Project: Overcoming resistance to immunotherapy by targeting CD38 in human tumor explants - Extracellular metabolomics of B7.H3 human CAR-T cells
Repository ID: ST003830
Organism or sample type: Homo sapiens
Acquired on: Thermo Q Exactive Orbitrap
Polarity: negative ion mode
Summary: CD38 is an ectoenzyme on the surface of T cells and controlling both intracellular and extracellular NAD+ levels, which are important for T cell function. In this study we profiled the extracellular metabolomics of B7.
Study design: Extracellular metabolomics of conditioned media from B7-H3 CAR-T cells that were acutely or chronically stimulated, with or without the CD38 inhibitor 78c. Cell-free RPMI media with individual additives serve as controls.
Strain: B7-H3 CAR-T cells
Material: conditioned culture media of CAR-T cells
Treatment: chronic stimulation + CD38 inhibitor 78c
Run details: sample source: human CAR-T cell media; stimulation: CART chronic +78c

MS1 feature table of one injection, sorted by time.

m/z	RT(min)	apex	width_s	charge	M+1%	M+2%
367.067	5.99	4.8e5	15	-	-	-
215.067	5.99	3.6e5	14	-	-	-
290.982	5.99	3.1e5	24	-	-	-
293.996	5.99	2.7e5	14	-	-	-
166.080	5.99	2.5e5	11	-	-	-
130.083	6.01	2.6e6	22	-	-	-
198.040	6.01	6.4e5	42	-	-	-
136.101	6.01	5.3e5	17	-	-	-
344.975	6.01	3.6e5	18	-	-	-
206.067	6.01	3.2e5	48	-	-	-
116.071	6.03	1.8e6	15	-	-	-
287.989	6.03	8.7e5	24	-	-	-
226.996	6.03	8.0e5	18	-	-	-
130.127	6.03	7.8e5	10	-	-	-
271.974	6.03	7.7e5	16	-	-	-
269.050	6.03	4.7e5	9	-	-	-
236.008	6.03	3.6e5	23	-	-	-
255.061	6.03	2.5e5	30	-	-	-
262.097	6.05	2.0e6	11	-	-	-
229.082	6.05	1.8e6	41	1	13	-
178.072	6.05	9.0e5	15	-	-	-
327.100	6.05	8.7e5	13	-	-	-
231.048	6.05	8.2e5	21	-	-	-
359.078	6.05	6.7e5	13	-	-	-
237.004	6.05	6.1e5	38	-	-	-
301.019	6.05	4.9e5	21	-	-	-
130.048	6.05	4.6e5	14	-	-	-
176.092	6.05	4.3e5	11	-	-	-
307.056	6.05	3.8e5	28	-	-	-
229.035	6.05	3.0e5	21	-	-	-
367.014	6.05	2.9e5	30	-	-	-
187.033	6.07	2.1e6	21	-	-	-
130.105	6.07	3.7e5	15	-	-	-
340.051	6.07	2.8e5	10	-	-	-
299.057	6.07	2.7e5	21	-	-	-
366.071	6.07	2.5e5	10	-	-	-
130.083	6.09	2.0e6	8	-	-	-
166.054	6.09	1.2e6	7	-	-	-
161.009	6.09	5.1e5	30	-	-	-
275.057	6.11	9.5e5	24	-	-	-
117.036	6.11	7.5e5	7	-	-	-
337.040	6.11	7.2e5	26	-	-	-
186.036	6.11	6.4e5	7	-	-	-
243.031	6.11	4.4e5	37	-	-	-
223.008	6.11	3.0e5	28	-	-	-
169.014	6.11	2.9e5	28	-	-	-
217.082	6.11	2.9e5	23	-	-	-
162.056	6.11	2.4e5	59	-	-	-
187.058	6.13	4.1e5	20	-	-	-
201.040	6.13	3.5e5	11	-	-	-
172.025	6.14	1.1e6	31	-	-	-
364.051	6.14	8.2e5	26	-	-	-
298.989	6.16	9.4e5	5	-	-	-
177.040	6.16	3.0e5	36	-	-	-
384.028	6.16	3.0e5	20	-	-	-
187.067	6.16	2.9e5	17	-	-	-
263.040	6.16	2.8e5	19	-	-	-
190.035	6.16	2.6e5	33	-	-	-
141.019	6.16	2.6e5	29	-	-	-
199.170	6.16	2.4e5	17	-	-	-
116.024	6.18	2.8e5	44	-	-	-
306.082	6.18	2.7e5	15	-	-	-
225.064	6.20	1.5e6	21	1	15	-
375.073	6.20	2.9e5	18	-	-	-
277.056	6.20	2.8e5	31	-	-	-
307.111	6.22	2.0e6	5	-	-	-
166.054	6.22	1.1e6	36	-	-	-
261.061	6.22	6.1e5	45	-	-	-
192.001	6.22	5.4e5	71	-	-	-
925.719	6.22	3.1e5	37	-	-	-
112.988	6.22	2.7e5	23	-	-	-
289.036	6.24	2.5e6	30	1	11	-
188.048	6.24	1.2e6	44	-	-	-
385.024	6.24	8.8e5	23	-	-	-
99.008	6.24	6.0e5	22	-	-	-
89.032	6.24	4.4e5	9	-	-	-
210.012	6.24	3.0e5	16	-	-	-
179.056	6.24	2.7e5	41	-	-	-
128.029	6.26	4.8e5	6	-	-	-
285.085	6.26	3.2e5	21	-	-	-
219.077	6.28	5.0e5	45	-	-	-
87.009	6.30	1.3e6	29	-	-	-
191.019	6.30	1.2e6	41	-	-	-
187.110	6.30	6.8e5	30	-	-	-
89.001	6.30	6.1e5	9	-	-	-
302.000	6.30	4.9e5	24	-	-	-
319.077	6.30	4.3e5	22	-	-	-
429.153	6.30	4.1e5	17	-	-	-
204.079	6.30	2.5e5	17	-	-	-
187.034	6.32	2.7e6	30	-	-	-
354.106	6.32	1.2e6	16	1	23	-
128.030	6.32	6.9e5	17	-	-	-
322.040	6.32	6.7e5	18	-	-	-
233.029	6.32	5.9e5	26	-	-	-
323.050	6.32	2.5e5	21	-	-	-
116.050	6.34	9.8e5	18	-	-	-
288.040	6.34	7.2e5	23	-	-	-
201.088	6.34	5.8e5	14	-	-	-
299.068	6.34	4.0e5	26	-	-	-
142.066	6.34	3.3e5	20	-	-	-
340.070	6.34	3.0e5	16	-	-	-
172.018	6.34	2.7e5	40	-	-	-
192.997	6.35	2.3e6	70	-	-	-
114.024	6.35	1.4e6	63	-	-	-
100.040	6.35	5.0e5	18	-	-	-
158.061	6.35	2.9e5	28	-	-	-
327.996	6.35	2.5e5	20	-	-	-
89.002	6.37	6.2e5	17	-	-	-
129.032	6.37	5.2e5	14	-	-	-
257.077	6.37	3.2e5	9	-	-	-
309.025	6.37	2.8e5	26	-	-	-
149.043	6.37	2.8e5	11	-	-	-
183.077	6.37	2.6e5	8	-	-	-
240.049	6.39	3.0e5	17	-	-	-
139.051	6.39	2.7e5	8	-	-	-
279.059	6.41	2.7e6	28	1	14	-
89.033	6.43	3.8e5	13	-	-	-
323.041	6.47	6.6e5	17	-	-	-
303.001	6.47	2.5e5	13	-	-	-
430.083	6.47	2.4e5	18	-	-	-
225.024	6.49	1.1e6	10	-	-	-
89.047	6.49	5.3e5	7	-	-	-
89.034	6.49	4.5e5	8	-	-	-
349.125	6.49	3.1e5	8	-	-	-
251.093	6.49	3.1e5	8	-	-	-
187.069	6.49	3.0e5	12	-	-	-
128.030	6.51	8.3e5	28	-	-	-
283.068	6.51	2.9e5	32	-	-	-
121.050	6.53	2.3e6	14	-	-	-
128.031	6.53	6.4e5	10	-	-	-
80.012	6.53	2.7e5	25	-	-	-
147.047	6.55	4.6e5	16	-	-	-
133.031	6.57	2.5e6	5	-	-	-
187.053	6.57	1.2e6	24	-	-	-
129.017	6.57	1.2e6	5	-	-	-
83.025	6.57	1.1e6	5	-	-	-
99.006	6.57	9.6e5	5	-	-	-
186.054	6.57	9.6e5	18	-	-	-
123.056	6.57	9.1e5	5	-	-	-
129.055	6.57	8.0e5	6	-	-	-
153.067	6.57	6.6e5	6	-	-	-
293.033	6.57	6.2e5	9	-	-	-
186.974	6.57	6.2e5	20	-	-	-
110.036	6.57	6.0e5	6	-	-	-
113.035	6.57	6.0e5	6	-	-	-
111.020	6.57	5.8e5	5	-	-	-
89.002	6.57	5.5e5	6	-	-	-
151.051	6.57	5.5e5	6	-	-	-
210.038	6.57	5.5e5	8	-	-	-
137.035	6.57	5.4e5	7	-	-	-
135.031	6.57	5.3e5	5	-	-	-
232.020	6.57	5.2e5	20	-	-	-
187.055	6.57	5.0e5	12	-	-	-
139.051	6.57	4.8e5	7	-	-	-
190.009	6.57	4.8e5	6	-	-	-
125.035	6.57	4.6e5	7	-	-	-
171.027	6.57	4.4e5	5	-	-	-
201.039	6.57	3.8e5	8	-	-	-
187.059	6.57	3.8e5	17	-	-	-
96.969	6.57	3.7e5	8	-	-	-
187.060	6.57	3.4e5	6	-	-	-
212.017	6.57	3.4e5	8	-	-	-
114.019	6.57	3.3e5	9	-	-	-
126.031	6.57	3.0e5	8	-	-	-
301.041	6.57	2.8e5	21	-	-	-
130.091	6.57	2.7e5	9	-	-	-
187.072	6.57	2.6e5	8	-	-	-
199.072	6.57	2.5e5	10	-	-	-
89.027	6.58	2.2e6	13	-	-	-
151.061	6.58	2.8e5	37	-	-	-
186.974	6.60	2.4e5	7	-	-	-
202.119	6.64	4.1e5	14	-	-	-
89.028	6.66	1.2e6	13	-	-	-
307.111	6.68	1.2e6	5	-	-	-
111.008	6.78	1.5e6	30	-	-	-
111.008	6.84	1.8e6	7	-	-	-
155.001	6.84	1.2e6	67	1	4	-
306.057	6.84	3.8e5	13	-	-	-
198.954	6.84	3.1e5	43	-	-	-
254.015	6.85	2.6e6	38	-	-	-
153.030	6.85	3.5e5	15	-	-	-
123.902	6.85	2.5e5	32	-	-	-
333.091	6.91	2.6e6	5	-	-	-
107.036	6.91	1.7e6	8	-	-	-
141.017	6.91	1.1e6	28	-	-	-
277.073	6.91	9.6e5	5	-	-	-
131.036	6.91	8.8e5	5	-	-	-
135.056	6.91	6.3e5	7	-	-	-
289.037	6.91	6.0e5	5	-	-	-
270.101	6.91	5.8e5	32	-	-	-
106.041	6.91	5.7e5	5	-	-	-
157.051	6.91	4.9e5	10	-	-	-
232.924	6.91	4.8e5	5	-	-	-
175.062	6.91	4.5e5	7	-	-	-
134.036	6.91	4.3e5	8	-	-	-
178.051	6.91	3.0e5	6	-	-	-
163.062	6.91	3.0e5	8	-	-	-
202.072	6.91	2.9e5	9	-	-	-
135.031	6.91	2.8e5	5	-	-	-
204.085	6.91	2.7e5	5	-	-	-
146.082	6.93	7.9e5	16	1	6	-
240.901	6.93	4.1e5	14	-	-	-
209.948	6.95	1.3e6	13	1	14	15
243.899	6.97	3.3e5	15	-	-	-
102.056	6.97	3.0e5	22	-	-	-
257.986	6.99	2.0e6	22	1	8	-
339.927	6.99	3.4e5	21	-	-	-
357.937	6.99	2.8e5	23	1	28	-
297.990	7.03	3.4e5	22	-	-	-
201.025	7.05	1.1e6	22	-	-	-
217.082	7.05	3.7e5	8	-	-	-
364.036	7.07	9.9e5	6	-	-	-
341.119	7.07	5.4e5	7	-	-	-
278.124	7.09	2.5e6	8	1	17	-
302.051	7.09	2.1e6	7	-	-	-
430.083	7.09	1.3e6	7	-	-	-
408.089	7.09	7.2e5	6	-	-	-
307.066	7.09	5.3e5	9	-	-	-
365.135	7.09	3.4e5	7	-	-	-
188.092	7.11	1.6e6	7	-	-	-
227.960	7.11	1.3e6	7	-	-	-
439.089	7.11	1.2e6	6	-	-	-
163.024	7.11	8.8e5	7	-	-	-
171.077	7.11	7.5e5	9	-	-	-
407.166	7.11	5.7e5	5	-	-	-
196.061	7.11	5.2e5	8	-	-	-
283.085	7.11	3.8e5	5	-	-	-
452.140	7.11	3.6e5	7	-	-	-
339.068	7.11	3.1e5	6	-	-	-
270.046	7.11	2.9e5	8	-	-	-
295.033	7.13	1.9e6	7	-	-	-
246.061	7.13	1.7e6	6	-	-	-
210.037	7.13	1.4e6	6	-	-	-
216.051	7.13	1.1e6	7	-	-	-
151.051	7.13	1.1e6	6	-	-	-
228.098	7.13	1.1e6	7	-	-	-
227.067	7.13	1.0e6	7	-	-	-
83.014	7.13	9.1e5	7	-	-	-
163.061	7.13	8.2e5	6	-	-	-
324.033	7.13	7.9e5	8	-	-	-
228.087	7.13	7.4e5	7	-	-	-
103.040	7.13	6.8e5	7	-	-	-
156.030	7.13	6.8e5	9	-	-	-
188.056	7.13	6.5e5	9	-	-	-
247.045	7.13	6.4e5	11	-	-	-
82.030	7.13	6.1e5	5	-	-	-
152.082	7.13	5.8e5	7	-	-	-
221.066	7.13	5.5e5	10	-	-	-
137.024	7.13	5.1e5	11	-	-	-
273.061	7.13	4.9e5	6	-	-	-
169.086	7.13	4.6e5	9	-	-	-
185.056	7.13	4.5e5	7	-	-	-
126.019	7.14	2.4e6	7	-	-	-
201.040	7.14	2.2e6	9	-	-	-
259.129	7.14	2.1e6	8	-	-	-
168.077	7.14	2.1e6	10	-	-	-
153.066	7.14	1.7e6	7	-	-	-
142.998	7.14	1.7e6	15	-	-	-
226.083	7.14	1.7e6	6	-	-	-
165.066	7.14	1.3e6	7	-	-	-
259.045	7.14	1.2e6	8	-	-	-
301.999	7.14	1.2e6	8	-	-	-
273.072	7.14	1.1e6	32	-	-	-
305.051	7.14	1.1e6	8	-	-	-
191.030	7.14	1.1e6	7	-	-	-
127.004	7.14	1.0e6	11	-	-	-
303.053	7.14	9.4e5	6	-	-	-
131.009	7.14	9.2e5	6	-	-	-
417.066	7.14	9.1e5	8	-	-	-
329.051	7.14	9.1e5	7	-	-	-
248.077	7.14	8.9e5	13	-	-	-
155.009	7.14	8.7e5	5	-	-	-
126.987	7.14	8.4e5	5	-	-	-
98.024	7.14	8.3e5	24	-	-	-
214.035	7.14	8.1e5	7	-	-	-
298.054	7.14	7.2e5	3	-	-	-
177.040	7.14	7.2e5	9	-	-	-
114.019	7.14	7.1e5	7	-	-	-
135.056	7.14	7.0e5	7	-	-	-
203.019	7.14	6.8e5	8	-	-	-
158.046	7.14	6.6e5	3	-	-	-
197.056	7.14	6.4e5	8	-	-	-
73.029	7.14	6.4e5	7	-	-	-
203.067	7.14	6.3e5	6	-	-	-
292.082	7.14	6.0e5	7	-	-	-
193.035	7.14	5.9e5	7	-	-	-
293.113	7.14	5.7e5	6	-	-	-
212.017	7.14	5.7e5	8	-	-	-
230.103	7.14	5.6e5	10	-	-	-
301.056	7.14	5.5e5	9	-	-	-
339.122	7.14	5.4e5	9	-	-	-
256.045	7.14	5.3e5	6	-	-	-
243.050	7.14	5.1e5	8	-	-	-
330.063	7.14	4.8e5	11	-	-	-
116.035	7.14	4.8e5	8	-	-	-
171.066	7.14	4.7e5	8	-	-	-
110.024	7.14	4.5e5	8	-	-	-
213.040	7.14	4.5e5	13	-	-	-
142.014	7.14	4.1e5	8	-	-	-
389.072	7.14	4.1e5	7	-	-	-
230.066	7.14	3.9e5	7	-	-	-
199.072	7.14	3.9e5	9	-	-	-
169.061	7.14	3.7e5	14	-	-	-
250.071	7.14	3.7e5	6	-	-	-
285.024	7.14	3.6e5	8	-	-	-
202.072	7.14	3.0e5	9	-	-	-
211.072	7.14	2.9e5	14	-	-	-
121.040	7.14	2.9e5	9	-	-	-
369.007	7.14	2.5e5	9	-	-	-
365.035	7.16	2.2e6	7	1	12	-
255.061	7.16	1.3e6	10	-	-	-
139.998	7.16	1.2e6	6	-	-	-
383.046	7.16	1.1e6	7	-	-	-
155.046	7.16	7.2e5	8	-	-	-
198.040	7.16	6.1e5	9	-	-	-
293.051	7.16	6.1e5	15	-	-	-
169.014	7.16	4.9e5	13	-	-	-
235.045	7.16	4.6e5	5	-	-	-
377.072	7.16	4.4e5	10	-	-	-
381.084	7.16	4.0e5	8	-	-	-
315.071	7.16	3.7e5	7	-	-	-
94.980	7.18	2.1e6	5	-	-	-
180.033	7.18	1.6e6	9	-	-	-
165.991	7.18	5.6e5	10	-	-	-
317.018	7.18	4.9e5	6	-	-	-
277.056	7.20	1.7e6	11	-	-	-
335.061	7.20	1.3e6	15	-	-	-
123.056	7.20	8.2e5	21	-	-	-
289.056	7.20	7.6e5	14	-	-	-
331.066	7.20	6.6e5	17	-	-	-
205.035	7.20	5.1e5	13	-	-	-
389.083	7.20	3.6e5	8	-	-	-
178.054	7.20	3.3e5	8	-	-	-
301.067	7.20	3.3e5	8	-	-	-
319.040	7.20	3.0e5	8	-	-	-
167.046	7.20	2.8e5	6	-	-	-
381.030	7.20	2.7e5	8	-	-	-
199.024	7.22	2.4e6	9	-	-	-
159.010	7.22	2.2e6	6	-	-	-
283.118	7.22	1.2e6	10	1	14	-
229.082	7.22	1.1e6	10	-	-	-
200.020	7.22	9.5e5	11	-	-	-
186.077	7.22	6.2e5	13	-	-	-
158.014	7.22	5.2e5	6	-	-	-
339.104	7.22	5.1e5	10	-	-	-
110.024	7.22	3.8e5	18	-	-	-
239.019	7.22	3.2e5	28	-	-	-
238.020	7.22	3.1e5	5	-	-	-
227.019	7.22	2.5e5	8	-	-	-
254.015	7.24	2.5e6	11	1	10	-
117.068	7.24	9.8e5	11	-	-	-
236.004	7.24	6.5e5	11	-	-	-
278.062	7.24	5.6e5	8	-	-	-
115.076	7.24	3.5e5	17	-	-	-
277.024	7.24	3.5e5	7	-	-	-
121.082	7.24	3.4e5	9	-	-	-
171.041	7.24	3.4e5	15	-	-	-
159.066	7.26	1.8e6	10	1	11	-
116.067	7.26	1.2e6	8	-	-	-
245.029	7.26	9.0e5	17	-	-	-
229.035	7.26	5.9e5	17	-	-	-
197.045	7.26	3.3e5	11	-	-	-
116.104	7.26	2.9e5	8	-	-	-
86.024	7.28	2.6e6	6	1	4	-
214.021	7.28	1.8e6	10	1	11	-
161.009	7.28	1.8e6	9	-	-	-
304.067	7.28	1.1e6	10	1	14	-
281.150	7.28	2.4e5	56	-	-	-
319.066	7.30	8.8e5	17	1	10	-
280.068	7.30	4.3e5	9	-	-	-
241.035	7.30	3.3e5	23	-	-	-
186.040	7.30	2.8e5	16	-	-	-
170.996	7.32	1.5e6	9	-	-	-
113.996	7.32	8.8e5	10	-	-	-
152.023	7.32	7.9e5	11	-	-	-
266.028	7.32	4.3e5	9	-	-	-
325.042	7.32	3.4e5	9	-	-	-
114.051	7.34	8.9e5	7	-	-	-
152.995	7.34	8.6e5	9	-	-	-
99.008	7.34	8.2e5	21	-	-	-
263.040	7.34	8.0e5	24	-	-	-
278.938	7.34	6.9e5	7	-	-	-
114.052	7.34	5.1e5	5	-	-	-
244.045	7.34	4.9e5	20	-	-	-
215.837	7.34	3.4e5	9	-	-	-
208.058	7.34	3.3e5	11	-	-	-
100.985	7.35	2.7e6	7	-	-	-
173.026	7.35	2.6e6	7	-	-	-
146.966	7.35	2.5e6	6	-	-	-
190.009	7.35	1.8e6	7	-	-	-
237.124	7.35	1.2e6	61	-	-	-
108.020	7.35	9.5e5	9	-	-	-
128.041	7.35	9.4e5	5	-	-	-
121.051	7.35	9.0e5	5	-	-	-
257.077	7.35	8.4e5	5	-	-	-
109.040	7.35	8.2e5	5	-	-	-
302.000	7.35	8.0e5	6	-	-	-
131.036	7.35	7.7e5	7	-	-	-
201.087	7.35	7.5e5	24	-	-	-
173.957	7.35	6.3e5	6	-	-	-
